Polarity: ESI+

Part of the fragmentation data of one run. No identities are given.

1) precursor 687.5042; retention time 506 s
Product m/z	intensity (%)
177.1105	1
322.2289	1
355.0676	2
357.2425	1
428.2640	1
431.2769	1
445.1146	3
683.9530	2
684.4496	6
684.9662	1
685.4310	3
685.4904	14
685.9287	2
687.4999	100

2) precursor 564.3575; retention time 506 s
Product m/z	intensity (%)
123.1163	7
191.1510	7
195.0987	7
207.0773	7
227.2005	89
282.2774	8
283.2664	8
307.1607	7
315.1768	9
343.7053	7
561.3632	12
561.4026	9
562.3862	10
564.3578	100

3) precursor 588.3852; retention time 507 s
Product m/z	intensity (%)
115.0731	2
207.1345	1
225.9568	1
227.1995	7
289.1337	1
366.9729	1
558.0173	5
585.3784	3
585.4531	2
585.9209	3
586.0484	10
586.3666	3
586.4141	4
588.3841	100

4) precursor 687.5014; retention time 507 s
Product m/z	intensity (%)
89.0595	1
125.0942	1
179.1054	1
283.2593	2
309.2788	2
375.2055	3
403.2448	2
631.9167	1
683.7717	1
684.4724	2
684.9782	2
685.4894	8
685.9355	1
687.5023	100

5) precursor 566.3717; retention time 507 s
Product m/z	intensity (%)
89.0589	3
93.0590	2
169.1239	2
203.1107	3
209.1146	3
223.1756	2
227.2003	19
245.1528	2
300.3210	2
310.3152	2
564.0214	3
564.3561	12
564.8542	13
566.3720	100

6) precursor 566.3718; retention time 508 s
Product m/z	intensity (%)
85.0987	1
179.1181	1
210.1212	1
227.2013	5
228.2086	2
279.1987	1
464.2963	1
562.8430	1
563.3521	1
563.4240	1
563.8895	1
564.3698	4
564.8593	3
566.3710	100

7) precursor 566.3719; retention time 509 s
Product m/z	intensity (%)
124.9982	1
179.9654	1
227.2002	5
228.2099	1
277.1776	1
283.2667	1
310.3182	1
424.3745	1
547.5214	1
563.3804	1
563.8804	1
564.4054	1
564.8672	1
566.3704	100

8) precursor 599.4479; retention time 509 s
Product m/z	intensity (%)
121.0855	1
224.1973	1
233.0676	1
260.2351	2
283.1642	2
319.2166	2
346.1957	2
396.7708	1
423.3460	1
469.8128	2
512.3426	2
596.3893	2
597.4191	3
599.4507	100

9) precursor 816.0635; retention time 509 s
Product m/z	intensity (%)
184.0724	26
309.2738	11
559.3313	5
812.0304	11
812.5359	23
812.5825	12
812.6627	5
813.0367	8
813.0814	8
813.5155	19
813.5948	18
814.0824	6
814.5383	24
816.0600	100

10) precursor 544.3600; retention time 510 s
Product m/z	intensity (%)
79.0638	2
89.0452	3
139.1151	2
154.1090	2
175.1206	3
209.0545	2
227.2012	13
323.7117	2
368.3344	2
502.0232	2
541.3446	3
541.8663	2
542.3429	5
544.3585	100

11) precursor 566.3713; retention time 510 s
Product m/z	intensity (%)
101.0615	4
118.0922	4
227.2003	16
282.2832	4
357.2565	5
402.2595	3
554.8448	4
560.0382	4
563.3813	7
563.6761	4
563.8965	4
564.3547	10
564.8568	4
566.3723	100

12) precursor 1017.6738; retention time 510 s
Product m/z	intensity (%)
227.2023	3
309.2811	3
310.2785	2
311.2925	2
389.2086	2
679.4582	2
817.4880	2
866.6346	2
905.1482	2
1013.6915	4
1014.6198	2
1015.5867	2
1015.7195	7
1017.6719	100

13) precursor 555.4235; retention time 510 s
Product m/z	intensity (%)
97.1034	1
123.0789	2
227.1199	2
258.2459	1
309.2845	1
367.3647	1
438.3057	1
465.4559	1
499.2853	1
517.7847	1
552.0192	1
552.8530	2
553.4246	1
555.4232	100

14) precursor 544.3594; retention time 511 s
Product m/z	intensity (%)
89.0594	4
150.0941	3
205.1233	3
227.2016	4
283.1712	4
312.1838	3
383.3606	4
438.7849	4
439.7984	5
497.3348	6
519.3942	4
541.4050	5
542.3980	4
544.3606	100

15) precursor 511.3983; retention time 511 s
Product m/z	intensity (%)
125.0955	2
133.0877	3
145.1050	3
193.0872	3
207.0891	3
227.1984	2
254.1155	3
255.2231	2
294.2442	3
497.1091	3
508.5731	3
509.2800	3
509.3821	3
511.3980	100

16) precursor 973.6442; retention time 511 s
Product m/z	intensity (%)
135.0727	1
135.1201	1
227.1987	2
309.2729	2
311.2941	1
677.5014	1
773.4697	1
969.6206	3
969.6924	4
970.6498	3
971.6112	2
971.6721	4
972.1191	3
973.6437	100

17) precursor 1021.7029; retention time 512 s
Product m/z	intensity (%)
227.1994	4
228.2024	1
309.2711	1
821.5253	2
1017.6804	2
1017.7518	4
1018.1819	1
1018.6584	2
1018.7417	1
1019.5951	1
1019.7020	1
1019.8007	1
1020.1578	1
1021.7020	100

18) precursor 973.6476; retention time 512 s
Product m/z	intensity (%)
89.0593	3
227.2018	5
283.2621	4
309.2759	4
724.4736	2
795.4214	2
969.5974	3
969.6324	2
969.6877	5
970.6505	2
970.7135	4
971.1202	3
971.6965	7
973.6445	100

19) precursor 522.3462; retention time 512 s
Product m/z	intensity (%)
97.1019	6
120.9639	4
133.0866	12
139.0399	5
149.1341	4
227.2006	12
265.2502	4
267.2466	4
459.3094	7
466.5325	4
519.1019	5
519.3517	6
520.5991	5
522.3439	100

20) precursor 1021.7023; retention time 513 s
Product m/z	intensity (%)
80.0604	1
227.1998	6
228.2016	4
524.4065	1
555.4719	1
728.4545	1
821.5279	1
822.5377	1
965.5984	1
1017.7277	3
1018.1379	2
1018.6827	3
1019.6695	2
1021.7010	100

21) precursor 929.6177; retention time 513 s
Product m/z	intensity (%)
199.1303	4
227.1972	4
600.4703	2
619.4564	2
843.5301	2
846.5479	2
925.6337	6
926.5847	5
926.6740	3
927.0906	2
927.6008	6
927.6834	11
928.1097	2
929.6174	100

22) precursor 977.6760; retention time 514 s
Product m/z	intensity (%)
227.1987	2
228.2053	1
734.7311	1
777.5062	1
973.6541	4
973.7218	3
974.1300	1
974.5834	1
974.6432	2
974.7195	1
974.9399	1
975.6462	3
976.1081	1
977.6757	100

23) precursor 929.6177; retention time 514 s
Product m/z	intensity (%)
227.2012	4
283.2635	4
309.2795	3
311.3038	3
748.4847	4
847.0627	3
847.5046	4
925.6307	6
926.5557	3
926.6396	5
927.5759	3
927.6680	13
928.0801	4
929.6162	100

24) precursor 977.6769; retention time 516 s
Product m/z	intensity (%)
227.2019	2
228.2062	2
309.2762	1
311.2905	1
777.5063	1
973.6268	2
973.7234	4
974.1357	2
974.6418	2
974.7194	2
975.6153	2
975.6780	3
975.7175	2
977.6758	100

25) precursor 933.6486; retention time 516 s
Product m/z	intensity (%)
227.1990	3
228.2039	2
309.2813	4
312.2974	2
851.5305	2
854.5467	2
929.6158	9
929.6887	3
930.1300	2
930.6235	5
930.7084	2
931.6213	4
932.1211	2
933.6499	100

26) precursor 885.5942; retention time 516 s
Product m/z	intensity (%)
309.2725	4
311.2972	4
800.5451	4
803.0340	3
881.5892	4
881.6328	5
882.0441	6
882.5807	5
882.6205	6
883.5290	4
883.6004	11
883.6436	10
884.0626	5
885.5891	100

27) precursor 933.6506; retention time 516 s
Product m/z	intensity (%)
227.2000	3
228.2000	1
733.4751	1
846.5488	1
847.0566	1
929.6243	2
929.6985	3
930.6143	1
930.6837	1
931.0903	1
931.6097	1
931.7162	1
932.1004	1
933.6498	100

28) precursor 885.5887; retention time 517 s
Product m/z	intensity (%)
184.0780	9
239.0985	8
277.2206	9
309.2748	13
325.2726	12
718.4265	8
881.6188	13
882.0650	9
882.1086	9
882.5788	7
882.6159	8
883.6445	16
884.0756	15
885.5931	100

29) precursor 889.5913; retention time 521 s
Product m/z	intensity (%)
203.1067	26
211.0887	30
228.1980	27
578.2059	26
802.5258	46
808.5219	29
875.6464	28
885.6158	65
885.6531	80
886.0618	31
886.6152	100
887.0581	28
887.0823	35
887.6017	45

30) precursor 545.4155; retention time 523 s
Product m/z	intensity (%)
81.0202	9
119.0885	9
233.1776	8
243.1457	10
261.1439	47
262.1451	10
353.3304	8
379.2379	11
395.4020	14
506.6771	9
542.0196	9
543.3879	15
543.4817	9
545.4128	100

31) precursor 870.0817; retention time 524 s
Product m/z	intensity (%)
89.0573	14
283.2627	16
307.2612	15
309.2852	19
311.2957	15
789.5273	11
795.5361	15
866.0603	13
866.5825	27
867.0728	19
867.5571	26
867.7438	11
868.5629	30
870.0781	100

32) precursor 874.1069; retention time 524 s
Product m/z	intensity (%)
81.0704	15
133.0842	16
309.2826	15
791.5217	15
869.5890	27
870.0833	33
870.2581	14
870.5509	17
870.5941	17
871.0746	18
871.1754	16
871.6006	30
872.0825	15
874.1017	100

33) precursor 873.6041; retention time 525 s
Product m/z	intensity (%)
184.0748	18
325.2164	8
403.2874	8
787.5136	10
789.5065	8
790.5266	12
869.5656	42
870.0736	38
870.5621	27
871.0805	10
871.5344	24
871.6212	32
872.0339	10
873.6043	100

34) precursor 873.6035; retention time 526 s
Product m/z	intensity (%)
215.1287	7
307.2632	8
309.2778	8
788.4982	8
790.5191	12
792.5327	7
869.5740	35
870.0817	21
870.5889	14
871.0738	9
871.5544	10
871.6225	23
872.0947	8
873.5954	100

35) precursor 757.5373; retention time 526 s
Product m/z	intensity (%)
283.2664	5
307.2658	4
309.2787	6
311.3004	5
321.2435	4
702.4630	3
753.4734	4
753.5887	3
754.4834	6
754.9841	7
755.4188	3
755.5098	9
755.5571	4
757.5425	100

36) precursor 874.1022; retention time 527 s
Product m/z	intensity (%)
309.2809	6
788.5096	4
791.0269	5
869.5656	6
869.8981	4
870.0682	19
870.5692	27
871.0790	12
871.1247	7
871.6178	21
872.0809	9
872.1360	4
872.5829	18
874.1016	100

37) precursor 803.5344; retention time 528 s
Product m/z	intensity (%)
133.0866	12
307.2607	26
309.2757	49
310.2766	13
311.2953	18
447.8498	12
683.3458	11
799.5104	62
800.0372	21
801.0361	20
801.5081	38
801.5751	96
802.0184	18
803.5305	100

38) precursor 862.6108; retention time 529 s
Product m/z	intensity (%)
115.0742	28
117.0901	100
175.1321	68
186.1243	65
215.1442	74
233.1727	40
244.1640	67
273.1846	52
307.2633	28
781.5239	35
858.5715	38
859.0841	40
860.5552	44
860.5939	34

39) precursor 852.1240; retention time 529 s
Product m/z	intensity (%)
101.0971	26
117.0895	32
175.1316	87
233.1747	41
291.2172	20
309.2779	36
311.2899	14
848.0582	63
848.5594	100
848.6284	15
849.0479	39
849.5541	22
849.5888	33
850.5652	31

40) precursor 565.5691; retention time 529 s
Product m/z	intensity (%)
108.0847	13
275.1310	9
281.2960	18
282.2822	67
283.2769	19
299.3003	20
300.3061	10
309.3273	14
310.3106	94
311.2275	10
311.2977	13
311.3272	17
563.3698	20
565.5675	100

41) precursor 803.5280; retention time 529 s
Product m/z	intensity (%)
195.0750	9
223.1634	10
283.2646	10
307.2685	24
309.2829	21
724.4828	9
784.5428	18
799.5797	10
800.0479	12
800.5696	15
801.0126	13
801.5135	30
801.5616	53
803.5297	100

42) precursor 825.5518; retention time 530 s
Product m/z	intensity (%)
81.0695	38
101.0645	34
171.1404	38
236.1494	56
283.2625	35
307.2659	76
309.2786	100
599.3823	35
821.5255	44
821.6035	45
822.5388	74
822.9886	35
823.5270	92
823.5657	69

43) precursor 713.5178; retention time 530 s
Product m/z	intensity (%)
83.0866	5
171.1376	4
189.1277	4
284.2757	4
307.2635	10
309.2751	5
310.2787	5
710.4695	8
710.5262	10
710.9891	4
711.4618	15
711.5044	6
711.5388	12
713.5171	100

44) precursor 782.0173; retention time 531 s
Product m/z	intensity (%)
99.0829	15
133.0857	19
283.2607	21
307.2621	43
308.2653	14
309.2782	100
711.0790	17
778.4800	16
778.5272	22
778.5646	18
779.5162	33
779.9832	17
780.4203	16
782.0251	94

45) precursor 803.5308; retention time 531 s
Product m/z	intensity (%)
215.1292	5
233.1787	6
307.2626	15
309.2772	16
311.3028	7
387.1992	7
799.5294	7
800.0100	8
800.5053	6
800.5523	10
801.5023	10
801.5582	13
802.0209	7
803.5282	100

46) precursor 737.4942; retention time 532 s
Product m/z	intensity (%)
221.0846	6
262.2504	10
266.9937	6
281.0496	6
283.2630	10
307.2648	21
309.2766	9
310.2842	8
429.0830	8
503.1046	7
734.4989	9
735.5032	17
735.9939	20
737.4946	100

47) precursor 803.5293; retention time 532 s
Product m/z	intensity (%)
283.2587	10
307.2692	11
309.2778	65
387.1891	9
723.4677	9
785.0387	9
799.9996	10
800.0486	15
800.5224	14
800.6341	13
801.5127	21
801.5682	25
802.0115	14
803.5352	100

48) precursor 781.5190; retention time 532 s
Product m/z	intensity (%)
215.1414	6
307.2615	10
308.2650	6
309.2802	22
323.2622	9
501.2891	9
769.5261	6
777.5060	11
777.9998	6
778.5173	15
779.0433	7
779.5131	13
779.5620	11
781.5142	100

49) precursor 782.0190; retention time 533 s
Product m/z	intensity (%)
115.0716	6
133.0869	7
263.2345	5
283.2587	6
307.2604	16
309.2780	20
311.3004	5
323.2544	8
778.5135	9
779.5190	13
779.5657	6
780.0042	17
780.5097	30
782.0210	100

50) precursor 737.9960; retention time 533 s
Product m/z	intensity (%)
133.0888	10
178.1222	10
245.2259	10
307.2657	13
309.2786	33
315.2308	10
724.5802	19
734.7992	10
734.9763	16
735.4870	26
735.5427	27
736.0183	19
736.4706	37
737.9904	100

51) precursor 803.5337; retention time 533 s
Product m/z	intensity (%)
133.0883	5
309.2798	16
330.2394	5
715.4797	5
715.9719	9
762.0098	5
799.5710	7
800.0164	5
800.5445	6
801.4662	7
801.5566	13
801.6307	6
802.0159	6
803.5297	100

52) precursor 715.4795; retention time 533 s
Product m/z	intensity (%)
109.1034	7
133.0847	9
211.1573	6
307.2574	13
309.2798	44
403.2454	8
712.1494	7
712.4943	9
712.9959	9
713.4653	46
713.5136	23
713.9218	7
713.9703	19
715.4802	100

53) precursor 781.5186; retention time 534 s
Product m/z	intensity (%)
133.0842	5
204.1552	4
267.1814	4
307.2622	5
308.2683	5
309.2790	18
310.2861	6
323.2590	7
777.4930	6
778.0093	8
778.5789	7
779.0331	5
779.5030	10
781.5181	100

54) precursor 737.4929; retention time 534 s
Product m/z	intensity (%)
95.0826	5
135.1202	5
177.1097	8
263.0558	5
307.2655	8
309.2787	11
323.2533	5
324.2626	6
717.5050	4
734.4810	6
735.4784	12
735.5477	5
735.9766	4
737.4902	100

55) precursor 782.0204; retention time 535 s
Product m/z	intensity (%)
117.0884	5
283.2704	7
307.2626	9
309.2744	21
367.3521	7
694.4575	9
778.5135	7
779.0163	10
779.5099	16
779.5558	9
779.9945	6
780.2086	9
780.5079	45
782.0143	100

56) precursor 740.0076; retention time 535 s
Product m/z	intensity (%)
89.0601	5
117.0928	5
175.1331	5
262.2525	5
283.2662	4
307.2626	12
308.2688	7
309.2775	22
736.4808	19
736.9907	8
737.4951	100
737.5790	6
737.9933	74
738.4998	41

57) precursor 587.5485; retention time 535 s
Product m/z	intensity (%)
146.1139	7
216.1566	6
233.1732	7
254.9169	9
287.9486	10
291.2095	9
413.9695	10
525.8546	8
526.3718	7
558.0118	21
559.0230	7
573.0356	6
584.3641	12
587.5494	100

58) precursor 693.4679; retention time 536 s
Product m/z	intensity (%)
89.0595	13
113.0567	8
279.2294	11
284.2630	9
307.2636	25
309.2769	23
310.2917	10
311.2944	14
690.4671	13
690.5058	11
691.4561	24
691.4896	29
691.9464	14
693.4651	100

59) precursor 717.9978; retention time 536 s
Product m/z	intensity (%)
215.1264	4
231.1334	5
283.2599	7
307.2581	10
308.2535	5
309.2780	20
310.2892	5
360.2624	4
714.4757	9
714.9738	16
715.4778	100
715.7685	6
715.9791	63
716.4814	42

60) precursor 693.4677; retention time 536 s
Product m/z	intensity (%)
133.0830	6
175.1302	5
190.9010	6
243.1739	8
283.2656	11
307.2624	20
308.2622	7
309.2785	13
690.4724	9
690.9897	5
691.4525	16
691.4960	17
691.9471	15
693.4639	100

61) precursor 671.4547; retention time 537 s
Product m/z	intensity (%)
133.0810	13
155.1038	12
232.2112	11
283.2665	13
309.2803	23
310.2803	14
411.3634	14
446.9270	13
618.4485	12
668.4178	14
669.4242	14
669.4683	32
669.9479	12
671.4513	100

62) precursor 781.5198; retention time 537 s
Product m/z	intensity (%)
133.0841	6
177.1122	6
309.2794	19
310.2845	6
437.2139	6
567.3524	6
777.5352	6
778.0421	8
778.5070	7
778.5588	8
779.0350	11
779.5239	16
779.9878	6
781.5164	100

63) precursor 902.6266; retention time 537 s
Product m/z	intensity (%)
215.1255	8
283.2731	9
309.2775	18
555.3936	8
824.5526	8
825.0385	8
882.0075	8
898.6204	8
899.0958	10
899.6102	21
900.1000	11
900.6445	17
901.1121	10
902.6221	100

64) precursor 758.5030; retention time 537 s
Product m/z	intensity (%)
121.1023	8
133.0851	8
175.1338	8
177.1091	9
309.2766	34
310.2820	12
323.2593	16
411.3583	9
740.0137	8
754.4986	13
755.4971	21
756.0012	16
756.5043	15
758.4948	100

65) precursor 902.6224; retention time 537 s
Product m/z	intensity (%)
81.0715	6
117.0907	7
175.1329	6
307.2602	6
309.2774	15
737.9980	7
815.5393	8
825.0353	7
898.5779	8
899.0671	7
899.5260	7
900.6719	11
901.0975	8
902.6210	100

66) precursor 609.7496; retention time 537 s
Product m/z	intensity (%)
85.0685	9
108.0878	10
117.0506	9
302.2147	9
367.7552	8
421.2379	11
437.2222	14
585.4185	10
595.2667	9
605.3763	10
605.5450	8
606.6430	10
607.3960	21
609.7449	100

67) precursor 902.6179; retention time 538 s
Product m/z	intensity (%)
117.0908	5
215.1287	5
307.2671	5
309.2763	8
321.2430	4
477.3488	5
824.5354	6
898.5654	6
899.5889	8
899.6436	7
900.1492	4
900.6027	12
901.0914	8
902.6218	100

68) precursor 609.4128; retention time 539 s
Product m/z	intensity (%)
162.0913	7
186.1271	16
204.1460	9
207.1048	8
255.0733	8
267.1683	8
311.2898	8
360.2488	9
367.3619	11
447.2915	8
585.4468	9
607.3219	9
607.4135	14
609.4099	100

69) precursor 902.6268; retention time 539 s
Product m/z	intensity (%)
215.1357	5
273.1689	5
686.4323	4
736.4927	5
820.5220	8
844.5515	6
877.5070	6
899.0100	6
899.5834	9
900.1350	7
900.5835	9
900.6461	9
901.0961	7
902.6232	100

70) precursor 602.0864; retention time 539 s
Product m/z	intensity (%)
81.0318	8
115.0712	10
173.0713	12
175.1358	8
186.1237	20
228.8194	11
253.0473	8
273.1823	7
411.3631	100
412.3642	36
427.3767	8
599.4036	8
599.9070	13
600.4100	10

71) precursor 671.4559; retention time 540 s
Product m/z	intensity (%)
81.0706	7
283.2640	7
307.2642	20
309.2786	15
315.2146	4
592.9686	4
668.1171	6
668.4048	5
668.4644	8
669.3571	5
669.4577	6
669.5688	5
669.9154	6
671.4555	100

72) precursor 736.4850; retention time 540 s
Product m/z	intensity (%)
95.0876	6
307.2609	10
309.2780	32
310.2943	9
323.2608	6
485.3165	6
548.3643	6
553.3401	6
582.2543	6
733.5086	7
733.5395	7
733.9711	9
734.5172	11
736.4816	100

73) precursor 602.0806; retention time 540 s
Product m/z	intensity (%)
157.1021	6
186.1217	10
229.1472	5
233.1752	6
247.8300	4
270.8102	5
393.3459	4
408.2598	4
411.3113	7
411.3629	100
412.3671	38
413.3742	8
554.8750	6
599.4215	12

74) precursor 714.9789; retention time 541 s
Product m/z	intensity (%)
87.0400	7
307.2645	10
308.2682	14
309.2762	27
310.2877	12
323.2601	13
324.2610	10
444.2890	8
695.5015	7
711.5397	11
712.4952	8
712.5343	10
712.9890	21
714.9733	100

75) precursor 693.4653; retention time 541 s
Product m/z	intensity (%)
192.9054	6
280.2364	6
307.2715	11
309.2801	27
310.2824	5
379.2713	5
405.2618	5
458.4637	6
673.9849	6
689.9829	6
690.4324	8
691.4470	8
691.5242	12
693.4683	100

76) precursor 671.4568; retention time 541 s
Product m/z	intensity (%)
153.1265	5
166.0928	6
283.2613	8
292.1905	6
307.2631	11
309.2766	6
313.3039	5
344.2597	5
354.9120	5
493.2474	8
668.4506	9
669.5106	6
669.9313	9
671.4535	100

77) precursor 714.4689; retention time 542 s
Product m/z	intensity (%)
89.0579	12
241.0848	12
254.1423	9
307.2604	9
309.2782	29
310.2833	10
311.3003	14
323.2557	15
361.2526	9
711.4269	20
711.5271	18
712.4935	27
712.5297	23
714.4713	100

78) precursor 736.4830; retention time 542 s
Product m/z	intensity (%)
117.0890	9
246.8053	9
307.2679	12
309.2802	19
323.2589	9
437.2318	9
565.3242	8
732.9826	9
733.4955	17
733.5456	17
734.0052	19
734.4745	33
734.5377	15
736.4820	100

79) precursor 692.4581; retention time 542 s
Product m/z	intensity (%)
115.0757	10
133.0834	10
188.9024	10
190.9046	14
191.8999	11
283.2691	11
309.2793	13
323.2585	16
324.2638	13
634.7205	11
689.4554	15
689.5249	11
690.4780	23
692.4540	100

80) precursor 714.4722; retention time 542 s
Product m/z	intensity (%)
263.2426	7
279.2316	11
309.2799	17
310.2813	9
323.2555	14
539.8663	6
710.5573	6
711.4348	7
711.4898	11
711.5410	9
711.9694	8
712.4941	7
712.5679	8
714.4731	100

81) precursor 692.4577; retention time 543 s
Product m/z	intensity (%)
131.0714	9
165.0937	14
177.1150	12
259.1900	16
262.2521	10
295.1641	10
309.2831	16
323.2521	10
459.3308	9
689.4705	11
690.4269	11
690.4774	12
690.9395	15
692.4606	100

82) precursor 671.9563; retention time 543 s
Product m/z	intensity (%)
83.0848	11
119.0841	20
173.0787	14
283.2586	14
307.2650	16
309.2805	49
323.2520	14
444.2740	16
466.2883	12
467.8391	13
576.4183	13
643.9285	11
670.4386	100
671.9507	76

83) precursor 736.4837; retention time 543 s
Product m/z	intensity (%)
89.0672	8
133.0718	11
135.0464	13
175.1331	11
234.9316	8
261.2202	8
309.2572	8
732.5343	11
732.9821	10
733.4702	14
733.9924	10
734.4715	24
734.5160	10
736.4859	100

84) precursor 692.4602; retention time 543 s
Product m/z	intensity (%)
125.1338	8
177.1109	10
190.9065	9
279.2214	7
280.2326	7
283.2721	10
307.2658	14
309.2775	26
325.2782	11
532.3445	10
689.4756	8
689.5333	8
690.4825	19
692.4600	100

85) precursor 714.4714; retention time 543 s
Product m/z	intensity (%)
117.0895	8
160.0452	8
189.1667	11
215.1509	8
283.2628	8
307.2638	9
309.2813	22
379.1840	8
431.2119	8
459.2871	8
691.5118	10
711.5900	11
711.9822	13
714.4744	100

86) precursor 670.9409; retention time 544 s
Product m/z	intensity (%)
89.0623	22
117.0890	14
162.8981	16
273.1887	14
293.2501	20
309.2748	29
323.2648	30
505.3598	16
667.5287	15
668.4282	18
668.9840	17
669.3389	20
669.4244	21
670.9457	100

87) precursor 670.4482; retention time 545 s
Product m/z	intensity (%)
109.0999	51
205.2123	81
265.2525	64
309.2759	66
313.2764	59
323.2600	90
343.1859	51
374.6652	54
502.4334	53
666.5588	70
666.9673	100
667.5069	58
668.4518	95
668.5668	68

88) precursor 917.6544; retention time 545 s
Product m/z	intensity (%)
224.0981	9
224.1680	10
283.2604	13
317.0005	8
331.1422	8
892.9441	8
913.6044	11
913.6720	10
914.1144	9
914.5224	10
914.6232	13
915.6198	13
916.0781	10
917.6545	100

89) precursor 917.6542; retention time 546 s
Product m/z	intensity (%)
133.0838	20
227.2027	20
255.2323	16
307.2729	15
309.2793	16
360.2443	21
565.9629	18
677.9750	16
854.5481	19
906.9210	16
913.6694	30
914.6178	29
915.7264	18
917.6530	100

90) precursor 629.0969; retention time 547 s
Product m/z	intensity (%)
117.0894	11
190.9019	9
247.8309	9
309.2754	15
326.1795	9
327.1556	8
371.2683	11
442.7009	9
531.8345	8
625.4727	9
626.4185	17
626.9198	21
627.4285	25
629.0963	100

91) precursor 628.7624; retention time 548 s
Product m/z	intensity (%)
133.0872	14
149.0989	8
190.9246	11
215.1439	8
217.1170	10
262.8429	9
265.2333	9
302.7042	9
309.1602	13
311.3007	12
337.8228	9
585.4064	10
625.4224	12
628.7634	100
